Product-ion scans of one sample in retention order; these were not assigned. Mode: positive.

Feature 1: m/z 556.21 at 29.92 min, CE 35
mz,intensity
433.23,154
434.14,151
492.22,182
523.42,120
524.14,999

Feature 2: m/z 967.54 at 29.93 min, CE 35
mz,intensity
383.45,130
423.31,142
462.62,232
463.41,126
581.45,98
621.26,455
628.83,213
641.15,180
785.11,149
789.32,127
804.69,192
805.74,165
819.85,196
821.14,999
853.73,125
905.92,163
922.66,211
935.28,172
936.28,173
947.22,138
948.72,126
949.33,545

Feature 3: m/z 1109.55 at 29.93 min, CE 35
mz,intensity
507.18,132
597.24,32
599.57,31
605.13,48
714.09,37
771.83,42
803.38,395
946.06,147
961.68,110
963.34,155
964.72,55
1005.50,999
1007.70,32
1013.15,46
1043.56,33
1047.59,61
1049.40,140
1065.60,135
1073.30,36
1093.22,43

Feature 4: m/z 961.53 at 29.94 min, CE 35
mz,intensity
421.40,79
423.72,58
433.42,59
459.28,212
599.17,54
617.02,344
623.00,62
634.12,88
635.05,128
658.74,50
670.85,51
799.26,145
813.96,54
815.11,999
817.50,44
829.95,70
843.50,56
873.46,59
901.39,91
917.33,84
942.58,77
943.37,150

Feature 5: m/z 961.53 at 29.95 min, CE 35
mz,intensity
421.40,87
439.39,66
441.48,166
457.37,75
458.68,95
459.37,310
597.33,47
599.50,88
615.38,98
616.52,85
617.27,561
622.32,46
623.23,130
633.00,98
634.11,107
635.02,419
652.98,93
797.01,61
799.16,69
813.09,200
814.30,200
815.19,999

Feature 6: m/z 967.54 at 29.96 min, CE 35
mz,intensity
377.11,151
423.42,100
443.35,180
463.14,226
525.58,107
619.81,155
621.39,693
639.10,160
641.15,302
731.26,94
787.14,106
790.94,125
804.47,108
805.80,89
820.13,216
821.11,999
834.30,141
879.79,89
923.04,132
923.64,224
947.58,159
949.21,97

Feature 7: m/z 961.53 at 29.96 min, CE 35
mz,intensity
442.43,281
459.47,502
617.47,384
618.49,384
634.59,792
635.68,362
636.30,361
653.41,378
655.82,285
660.25,249
800.50,467
814.72,285
815.76,999
816.37,314
823.52,399
831.63,441
860.76,358
886.79,437
914.01,444
918.74,909
941.29,360
945.66,256

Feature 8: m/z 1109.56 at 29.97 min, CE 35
mz,intensity
331.03,40
445.38,44
507.35,135
521.55,56
643.05,37
651.63,110
657.34,92
771.51,248
803.49,265
903.65,46
937.26,86
963.77,70
965.74,68
1005.39,999
1006.15,67
1007.90,91
1020.99,62
1047.48,200
1049.48,90
1065.14,57
1084.13,74
1091.78,40

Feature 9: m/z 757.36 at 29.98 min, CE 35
mz,intensity
671.50,68
713.41,999

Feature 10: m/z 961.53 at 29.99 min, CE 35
mz,intensity
421.50,75
423.41,44
439.32,85
441.39,173
457.38,85
458.52,76
459.32,372
476.97,39
597.31,46
599.46,72
615.27,92
616.54,167
617.30,492
623.26,126
633.11,82
634.22,110
635.07,403
653.15,75
799.19,92
813.15,211
814.39,249
815.18,999

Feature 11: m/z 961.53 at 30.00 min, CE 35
mz,intensity
441.47,271
442.58,261
460.34,196
599.43,282
600.43,341
617.27,490
618.39,616
634.94,632
653.20,198
655.60,308
657.56,219
800.52,563
815.24,234
816.27,999
823.97,214
831.30,524
885.77,246
899.37,539
900.48,293
901.52,316
924.35,185
944.24,247

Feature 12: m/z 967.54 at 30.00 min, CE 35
mz,intensity
463.46,112
472.63,91
619.50,180
621.23,194
629.10,190
639.15,375
640.14,197
719.44,94
743.73,118
783.01,115
787.32,165
804.34,126
805.01,182
819.12,108
820.18,361
821.33,999
879.22,161
884.45,149
947.49,232
948.38,127
949.30,304
954.81,226

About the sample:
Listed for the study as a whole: Medicago truncatula, blank sample
Acquired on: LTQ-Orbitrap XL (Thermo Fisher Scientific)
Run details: cultivar: Jemalong A17; organism: Medicago truncatula; treatment: 18O-labeled; tissue: shoot
Title: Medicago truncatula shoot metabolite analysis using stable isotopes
